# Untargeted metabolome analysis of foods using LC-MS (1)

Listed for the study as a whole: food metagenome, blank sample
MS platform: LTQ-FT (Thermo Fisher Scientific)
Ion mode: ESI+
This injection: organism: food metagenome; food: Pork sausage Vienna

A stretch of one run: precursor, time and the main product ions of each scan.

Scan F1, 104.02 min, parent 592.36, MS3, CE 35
W [≤ 5 %]: 460.512 504.555 514.290 533.399 542.458 574.482
M [5–25 %]: 516.291 531.543
S [25–60 %]: 560.340
Vs [> 60 %]: 532.379

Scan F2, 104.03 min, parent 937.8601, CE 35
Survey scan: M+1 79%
M [5–25 %]: 551.319 600.588 625.434 643.475 677.501 687.477 797.364 827.907 893.763 921.845
S [25–60 %]: 346.384 418.981 430.016 432.023 511.432 537.094 626.374 707.589 881.262
Vs [> 60 %]: 417.279 431.257 434.245

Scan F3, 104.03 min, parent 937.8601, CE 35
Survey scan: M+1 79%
M [5–25 %]: 297.372 335.014 373.347 405.254 429.178 435.260 449.173 458.370 549.436 586.565 630.578 649.077 651.692 669.102 682.721 786.789
S [25–60 %]: 418.205 432.126 685.549 902.586
Vs [> 60 %]: 417.206 431.170

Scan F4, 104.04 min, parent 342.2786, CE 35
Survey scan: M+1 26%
M [5–25 %]: 108.903 121.025 131.021 132.901 146.925 159.110 173.094 201.126 220.251 246.289 259.275 286.938 311.137 324.326
S [25–60 %]: 112.034 187.132 189.161 215.234 232.158 257.308 293.106
Vs [> 60 %]: 229.093

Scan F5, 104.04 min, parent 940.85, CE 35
S [25–60 %]: 299.264 433.140 437.212 450.287 474.542 595.881 611.379 628.581 663.475 687.118 771.302 782.122 838.050 922.678 923.918
Vs [> 60 %]: 373.282 375.066 390.951 448.320 625.629 883.954 908.255

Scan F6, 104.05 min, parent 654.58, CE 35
M [5–25 %]: 201.180 215.045 229.255 327.249 333.226 341.386 369.178 385.302 389.128 401.176 402.280 534.628 540.995 569.393 594.481 605.319 608.483 623.473 637.536
S [25–60 %]: 383.282 384.429
Vs [> 60 %]: 636.564

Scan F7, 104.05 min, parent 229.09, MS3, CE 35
W [≤ 5 %]: 95.151 116.953 131.223 147.097
M [5–25 %]: 104.753 118.867 145.313 158.964 160.903 198.957 200.219 201.197
S [25–60 %]: 187.256
Vs [> 60 %]: 172.970

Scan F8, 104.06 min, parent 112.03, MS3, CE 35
S [25–60 %]: 70.012 84.060
Vs [> 60 %]: 69.002

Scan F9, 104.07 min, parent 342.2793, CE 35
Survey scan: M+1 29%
M [5–25 %]: 119.141 130.962 133.045 147.069 159.041 171.142 187.081 201.163 234.270 246.113 248.246 293.318 311.006
S [25–60 %]: 140.099 173.096 189.089 215.209 220.227 232.185 257.291
Vs [> 60 %]: 112.005 229.220

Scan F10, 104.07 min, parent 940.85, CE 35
S [25–60 %]: 373.182 445.042 461.257 630.461 679.844 715.486 720.278 731.027 748.785 805.358 829.398 845.050 912.804 920.560
Vs [> 60 %]: 374.303 418.214 428.848 572.719 645.492 770.727 880.821 922.899

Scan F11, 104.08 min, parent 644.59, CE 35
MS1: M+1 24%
M [5–25 %]: 463.415 608.742 613.183 625.793
S [25–60 %]: 369.340 373.187 413.488 477.518 489.453 536.868 559.638 626.783 627.611
Vs [> 60 %]: 364.348 425.809 531.801 534.316 535.144 550.979 600.240 601.636 609.475

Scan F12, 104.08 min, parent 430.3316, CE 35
W [≤ 5 %]: 242.967 247.307 281.214 315.277 335.235 349.172 353.351 357.327 363.105 381.292 385.367 389.290 397.299 399.321 402.389 413.097
M [5–25 %]: 412.212
S [25–60 %]: 384.389
Vs [> 60 %]: 166.017
